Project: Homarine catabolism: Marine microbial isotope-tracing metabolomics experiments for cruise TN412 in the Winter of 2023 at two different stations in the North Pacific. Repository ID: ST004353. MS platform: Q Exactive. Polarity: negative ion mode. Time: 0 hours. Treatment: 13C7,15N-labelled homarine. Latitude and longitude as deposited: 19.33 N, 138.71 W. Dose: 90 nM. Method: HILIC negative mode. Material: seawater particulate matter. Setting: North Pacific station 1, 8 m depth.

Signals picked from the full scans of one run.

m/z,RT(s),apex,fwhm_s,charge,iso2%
61.010,1060,3.8e4,15,-,-
93.008,1063,3.5e4,14,-,-
114.933,1064,1.2e5,16,-,-
78.918,1064,3.6e4,69,-,-
136.891,1064,2.8e4,13,-,-
134.894,1065,1.0e5,14,-,-
61.027,1065,7.1e4,33,-,-
129.091,1066,9.5e4,90,-,-
194.906,1067,1.7e5,18,-,-
99.925,1067,9.4e4,18,-,-
71.013,1067,4.2e4,41,-,-
134.972,1067,2.2e4,18,-,-
61.002,1068,1.6e5,5,-,-
118.926,1068,9.2e4,12,-,-
141.001,1068,7.7e4,17,-,-
80.011,1068,2.9e4,9,-,-
195.906,1068,2.6e4,11,-,-
156.908,1069,4.9e4,10,-,-
338.896,1070,2.8e4,8,-,-
150.959,1070,2.7e4,19,-,-
240.946,1070,2.0e4,7,-,-
188.954,1071,5.7e4,86,-,-
90.009,1071,3.7e4,12,-,-
174.965,1072,2.7e4,10,-,-
154.959,1073,3.6e4,99,-,-
107.049,1073,3.1e4,16,-,-
212.876,1074,3.5e4,14,-,-
222.915,1075,5.1e4,47,-,-
166.957,1075,3.1e4,30,-,-
61.017,1076,1.3e5,10,-,-
246.930,1076,7.0e4,74,-,-
304.921,1076,3.0e4,8,-,-
114.935,1076,3.0e4,7,-,-
157.011,1076,4.4e4,20,-,-
250.948,1076,4.2e4,61,-,-
172.976,1077,1.6e5,146,-,-
264.928,1077,3.0e4,8,-,-
214.081,1078,1.3e5,20,-,-
107.035,1079,9.6e4,4,-,-
132.056,1079,8.1e4,22,-,-
92.024,1079,6.1e4,10,-,-
188.939,1079,3.0e4,20,-,-
156.908,1079,2.6e4,11,-,-
322.919,1081,4.0e4,22,-,-
98.966,1081,3.8e4,91,-,-
174.941,1081,2.8e4,10,-,-
114.935,1081,2.8e4,6,-,-
148.961,1082,1.7e5,121,-,-
141.966,1083,5.6e4,26,-,-
96.976,1083,2.7e4,12,-,-
61.027,1084,5.5e4,13,-,-
148.112,1084,4.4e4,113,-,-
143.071,1084,2.5e4,15,-,-
115.003,1084,2.5e4,8,-,-
93.008,1084,2.2e4,8,-,-
152.917,1086,3.6e4,24,-,-
192.910,1086,3.2e4,7,-,-
165.040,1087,2.6e4,12,-,-
211.278,1088,4.2e4,58,-,-
168.960,1088,2.6e4,12,-,-
134.984,1088,2.2e4,12,-,-
190.974,1090,9.3e4,149,-,-
149.962,1090,3.3e4,8,-,-
134.981,1092,1.0e5,133,-,-
264.928,1093,2.4e4,7,-,-
182.955,1093,4.0e4,54,-,-
123.901,1093,2.6e4,6,-,-
99.044,1095,2.0e4,7,-,-
115.003,1096,2.5e4,11,-,-
114.935,1096,2.0e4,13,-,-
100.985,1097,1.0e5,157,-,-
215.009,1097,2.9e4,8,-,-
143.071,1097,2.5e4,13,-,-
242.904,1098,2.2e4,10,-,-
304.921,1099,3.6e4,16,-,-
186.933,1099,2.5e4,12,-,-
150.959,1099,2.4e4,18,-,-
129.091,1100,1.0e5,25,-,-
174.941,1100,2.6e4,11,-,-
181.958,1101,3.5e4,8,-,-
117.018,1101,3.4e4,24,-,-
328.925,1101,2.2e4,13,-,-
61.017,1102,1.4e5,7,-,-
173.977,1102,4.8e4,58,-,-
256.236,1102,3.9e4,9,-,-
166.957,1104,2.4e4,12,-,-
61.027,1105,6.2e4,24,-,-
110.939,1106,3.1e4,13,-,-
226.888,1106,2.5e4,30,-,-
107.049,1106,2.5e4,14,-,-
61.036,1107,7.3e4,60,-,-
242.905,1108,2.6e4,8,-,-
212.876,1108,4.1e4,25,-,-
123.901,1108,2.8e4,14,-,-
87.019,1108,2.4e4,12,-,-
338.896,1109,2.9e4,8,-,-
123.981,1109,2.5e4,24,-,-
322.919,1111,3.1e4,19,-,-
134.972,1113,2.9e4,39,-,-
165.019,1113,2.5e4,22,-,-
240.946,1113,2.4e4,14,-,-
118.926,1114,3.6e4,24,-,-
80.011,1114,3.0e4,6,-,-
96.976,1115,2.8e4,14,-,-
256.236,1116,3.2e4,6,-,-
174.941,1116,2.8e4,11,-,-
145.097,1116,2.1e4,8,-,-
61.004,1117,5.8e4,26,-,-
191.975,1119,5.1e4,11,-,-
107.049,1119,2.9e4,10,-,-
235.121,1119,2.3e4,10,-,-
115.003,1120,2.3e4,8,-,-
71.013,1121,3.4e4,27,-,-
181.958,1121,3.1e4,16,-,-
117.018,1121,2.1e4,8,-,-
150.959,1122,2.8e4,12,-,-
188.939,1122,2.7e4,16,-,-
169.123,1122,2.5e4,11,-,-
165.040,1122,2.1e4,6,-,-
250.948,1127,3.5e4,17,-,-
322.919,1127,3.4e4,15,-,-
106.040,1128,1.3e5,4,-,-
109.040,1128,7.2e4,8,-,-
186.933,1129,5.1e4,33,-,-
212.876,1129,4.3e4,29,-,-
194.930,1129,2.8e4,15,-,-
180.958,1130,1.8e5,154,-,-
174.965,1130,3.3e4,9,-,-
304.920,1130,2.6e4,14,-,-
139.937,1131,4.8e4,33,-,-
71.013,1131,3.3e4,14,-,-
152.917,1131,2.5e4,10,-,-
184.937,1132,9.1e4,50,-,-
215.010,1132,3.0e4,8,-,-
80.916,1133,4.2e4,14,-,-
228.070,1133,2.4e4,9,-,-
61.002,1134,2.0e5,10,-,-
61.027,1134,6.5e4,14,-,-
134.894,1134,4.7e4,76,-,-
168.960,1134,4.4e4,10,-,-
78.918,1135,3.1e4,15,-,-
143.071,1135,2.8e4,13,-,-
192.963,1135,2.7e4,11,-,-
338.895,1135,2.0e4,10,-,-
165.019,1137,2.8e4,11,-,-
182.955,1137,2.7e4,14,-,-
76.969,1138,7.5e4,98,-,-
192.972,1138,4.5e4,5,-,-
103.998,1138,4.5e4,44,-,-
199.170,1138,4.1e4,92,-,-
165.040,1138,2.1e4,7,-,-
137.940,1140,2.0e5,74,-,-
61.027,1141,6.9e4,19,-,-
109.941,1141,4.5e4,65,-,-
107.049,1142,2.5e4,18,-,-
283.630,1144,3.5e4,26,-,-
211.278,1144,3.0e4,5,-,-
226.887,1145,2.2e4,13,-,-
358.844,1147,6.5e4,7,-,-
165.019,1147,4.3e4,20,-,-
271.858,1147,4.0e4,14,-,-
256.236,1147,3.5e4,36,-,-
134.960,1147,3.0e4,5,-,-
98.955,1147,2.4e4,8,-,-
300.854,1148,1.7e5,15,-,-
478.791,1148,7.1e4,9,-,-
157.011,1148,3.9e4,36,-,-
138.931,1149,2.0e5,13,-,-
318.852,1149,6.0e4,13,-,-
139.432,1149,3.5e4,10,-,-
260.861,1150,1.6e5,11,-,-
249.877,1150,1.3e5,9,-,-
278.872,1150,5.6e4,13,-,-
318.915,1150,5.3e4,10,-,-
257.865,1150,4.0e4,8,-,-
402.793,1150,3.5e4,6,-,-
320.852,1150,3.4e4,6,-,-
80.916,1150,3.0e4,5,-,-
403.789,1150,2.8e4,6,-,-
123.938,1150,2.4e4,10,-,-
78.958,1151,1.7e5,12,-,-
280.860,1151,1.2e5,10,-,-
282.856,1151,1.1e5,11,-,-
240.896,1151,6.2e4,9,-,-
260.868,1151,4.5e4,10,-,-
340.847,1152,5.2e4,18,-,-
261.861,1152,4.2e4,8,-,-
146.024,1152,4.1e4,44,-,-
61.017,1153,1.9e5,7,-,-
106.040,1153,1.9e5,4,-,-
316.831,1153,4.9e4,10,-,-
268.850,1153,4.7e4,6,-,-
61.005,1154,4.8e4,12,-,-
276.839,1154,4.0e4,11,-,-
358.844,1154,3.4e4,7,-,-
143.071,1154,3.1e4,9,-,-
86.024,1155,3.4e4,15,-,-
294.850,1156,3.4e4,10,-,-
61.036,1160,8.1e4,24,-,-
80.916,1160,3.4e4,8,-,-
71.013,1160,3.4e4,13,-,-
114.935,1160,3.1e4,25,-,-
304.921,1160,2.7e4,6,-,-
139.937,1160,2.4e4,10,-,-
211.278,1161,3.8e4,49,-,-
134.985,1161,3.1e4,65,-,-
115.003,1161,2.6e4,8,-,-
212.018,1162,4.4e4,27,-,-
222.915,1162,4.2e4,36,-,-
283.629,1162,3.3e4,6,-,-
61.017,1163,2.0e5,10,-,-
212.876,1163,3.4e4,12,-,-
226.885,1163,3.3e4,11,-,-
90.009,1163,2.9e4,11,-,-
141.001,1164,9.2e4,79,-,-
173.104,1164,4.6e4,28,-,-
134.960,1165,3.2e4,7,-,-
123.901,1165,2.4e4,6,-,-
61.027,1166,6.4e4,24,-,-
123.986,1168,2.0e4,8,-,-
61.004,1170,4.5e4,13,-,-
61.027,1171,8.4e4,10,-,-
192.972,1171,5.1e4,32,-,-
272.924,1171,4.7e4,16,-,-
118.040,1171,3.8e4,32,-,-
168.960,1171,3.5e4,14,-,-
166.957,1171,2.7e4,21,-,-
215.010,1172,3.6e4,28,-,-
207.953,1172,2.5e4,13,-,-
130.040,1173,2.8e4,4,-,-
107.035,1174,1.6e5,8,-,-
134.972,1174,4.4e4,18,-,-
212.016,1174,3.5e4,17,-,-
304.921,1174,3.4e4,9,-,-
99.044,1174,2.6e4,7,-,-
107.043,1175,2.9e4,5,-,-
149.962,1176,2.6e4,6,-,-
133.051,1176,2.5e4,8,-,-
174.965,1176,3.1e4,21,-,-
186.933,1176,2.9e4,33,-,-
146.024,1177,4.0e4,30,-,-
78.918,1177,3.8e4,15,-,-
122.035,1178,5.3e4,9,-,-
150.066,1178,4.4e4,18,-,-
102.055,1179,6.2e4,15,-,-
228.070,1179,3.7e4,8,-,-
117.018,1179,3.2e4,8,-,-
214.081,1180,1.3e5,20,-,-
145.051,1180,9.0e4,9,-,-
110.035,1180,3.3e4,8,-,-
82.029,1181,1.0e5,5,-,-
136.051,1181,7.3e4,9,-,-
81.045,1181,6.7e4,14,-,-
134.035,1181,5.4e4,38,-,-
107.024,1181,5.3e4,8,-,-
82.040,1181,5.3e4,17,-,-
123.055,1181,3.4e4,16,-,-
157.051,1181,3.3e4,11,-,-
114.019,1181,2.6e4,19,-,-
186.078,1181,1.9e4,10,-,-
192.963,1182,3.8e4,10,-,-
107.049,1182,3.1e4,25,-,-
264.928,1182,2.8e4,11,-,-
103.998,1183,3.0e4,34,-,-
208.950,1183,2.4e4,9,-,-
80.011,1183,2.3e4,8,-,-
137.035,1184,3.1e4,8,-,-
96.976,1185,3.0e4,12,-,-
174.974,1186,4.7e4,188,-,-
150.959,1186,3.1e4,19,-,-
129.091,1187,1.3e5,151,-,-
61.027,1187,5.6e4,14,-,-
95.979,1187,3.7e4,95,-,-
257.948,1187,2.2e4,7,-,-
143.071,1188,4.1e4,18,-,-
199.170,1188,4.0e4,58,-,-
212.876,1188,3.2e4,24,-,-
100.039,1188,2.5e4,15,-,-
117.928,1189,1.0e5,51,-,-
71.013,1189,4.0e4,59,-,-
118.926,1189,3.5e4,45,-,-
240.946,1189,2.7e4,5,-,-
318.858,1190,9.4e4,14,-,-
61.005,1191,8.0e4,8,-,-
214.934,1192,5.2e4,61,-,-
141.965,1192,4.1e4,38,-,-
174.965,1192,3.5e4,12,-,-
283.629,1192,3.4e4,33,-,-
99.044,1192,2.6e4,14,-,-
148.961,1193,1.7e5,166,-,-
214.081,1193,1.2e5,14,-,-
338.896,1193,2.7e4,10,-,-
122.035,1194,4.5e4,23,-,-
173.977,1194,4.4e4,19,-,-
112.985,1194,4.3e4,169,-,-
61.037,1194,3.5e4,9,-,-
90.009,1194,3.3e4,16,-,-
111.055,1194,3.1e4,8,-,-
124.051,1194,3.1e4,7,-,-
123.055,1194,3.0e4,6,-,-
117.018,1195,3.3e4,13,-,-
157.051,1195,3.2e4,8,-,-
82.960,1195,3.0e4,14,-,-
91.039,1195,2.4e4,11,-,-
61.027,1196,5.1e4,11,-,-
212.132,1196,4.3e4,75,-,-
174.941,1196,3.8e4,21,-,-
150.959,1196,3.7e4,19,-,-
337.907,1196,3.0e4,9,-,-
149.962,1196,2.9e4,15,-,-
256.911,1196,2.8e4,11,-,-
212.950,1197,3.7e4,61,-,-
176.932,1197,3.4e4,63,-,-
165.040,1197,2.5e4,5,-,-
87.019,1198,3.0e4,28,-,-
111.019,1198,2.4e4,7,-,-
208.950,1198,2.3e4,8,-,-
103.039,1200,2.6e4,9,-,-
121.051,1201,4.2e4,17,-,-
107.024,1202,4.4e4,8,-,-
134.972,1202,3.7e4,18,-,-
107.043,1202,2.4e4,17,-,-
61.036,1204,7.8e4,23,-,-
136.051,1204,5.2e4,15,-,-
256.236,1204,3.6e4,22,-,-
118.926,1204,3.2e4,16,-,-
192.963,1204,2.7e4,11,-,-
97.040,1204,2.5e4,9,-,-
182.955,1205,3.3e4,7,-,-
322.919,1206,4.0e4,23,-,-
157.011,1206,3.8e4,42,-,-
212.017,1206,3.7e4,37,-,-
337.906,1206,3.1e4,18,-,-
100.039,1206,2.7e4,10,-,-
114.935,1206,2.7e4,9,-,-
226.886,1206,2.0e4,14,-,-
206.952,1207,7.1e4,20,-,-
114.019,1207,2.8e4,10,-,-
250.948,1208,4.5e4,64,-,-
235.121,1208,2.3e4,9,-,-
117.018,1209,3.0e4,5,-,-
203.928,1209,3.0e4,7,-,-
245.914,1210,2.1e4,7,-,-
113.060,1211,2.3e4,7,-,-
142.962,1211,4.6e4,27,-,-
156.939,1211,3.7e4,77,-,-
191.975,1212,4.7e4,46,-,-
141.966,1212,3.4e4,38,-,-
208.950,1212,2.8e4,7,-,-
132.056,1213,1.9e5,7,-,-
120.056,1213,6.5e4,9,-,-
107.024,1213,6.0e4,13,-,-
121.040,1213,3.5e4,13,-,-
237.124,1214,3.1e4,12,-,-
228.070,1214,2.7e4,26,-,-
107.035,1215,2.3e5,6,-,-
145.051,1215,8.2e4,5,-,-
105.045,1215,7.0e4,12,-,-
122.035,1215,6.8e4,6,-,-
118.040,1215,6.0e4,5,-,-
93.008,1215,5.8e4,8,-,-
90.009,1215,4.6e4,15,-,-
98.966,1218,5.1e4,8,-,-
304.921,1218,3.3e4,16,-,-
107.049,1218,2.9e4,14,-,-
113.023,1218,2.5e4,9,-,-
139.937,1219,3.9e4,18,-,-
87.019,1219,3.1e4,16,-,-
99.044,1219,2.6e4,20,-,-
264.928,1220,2.9e4,8,-,-
68.013,1221,1.9e5,6,-,-
91.029,1221,1.7e5,9,-,-
92.024,1221,1.1e5,5,-,-
148.051,1221,7.6e4,13,-,-
95.024,1221,7.0e4,6,-,-
134.960,1221,3.8e4,42,-,-
150.067,1221,3.7e4,11,-,-
136.051,1222,1.0e5,5,-,-
82.029,1222,9.7e4,9,-,-
82.040,1222,6.5e4,12,-,-
108.019,1222,4.4e4,6,-,-
124.051,1222,4.1e4,5,-,-
97.040,1222,3.5e4,7,-,-
111.055,1222,3.4e4,6,-,-
110.035,1224,5.0e4,7,-,-
175.062,1224,4.0e4,6,-,-
114.019,1224,3.3e4,19,-,-
94.029,1224,2.9e4,7,-,-
250.948,1226,3.0e4,8,-,-
97.028,1226,2.4e4,8,-,-
80.916,1227,4.7e4,8,-,-
182.955,1227,2.4e4,6,-,-
123.983,1228,2.6e4,42,-,-
226.883,1229,3.3e4,31,-,-
157.011,1229,2.9e4,12,-,-
136.948,1229,2.4e4,9,-,-
107.049,1229,2.4e4,11,-,-
134.894,1230,1.9e5,8,-,-
78.918,1230,6.0e4,52,-,-
166.957,1230,4.1e4,10,-,-
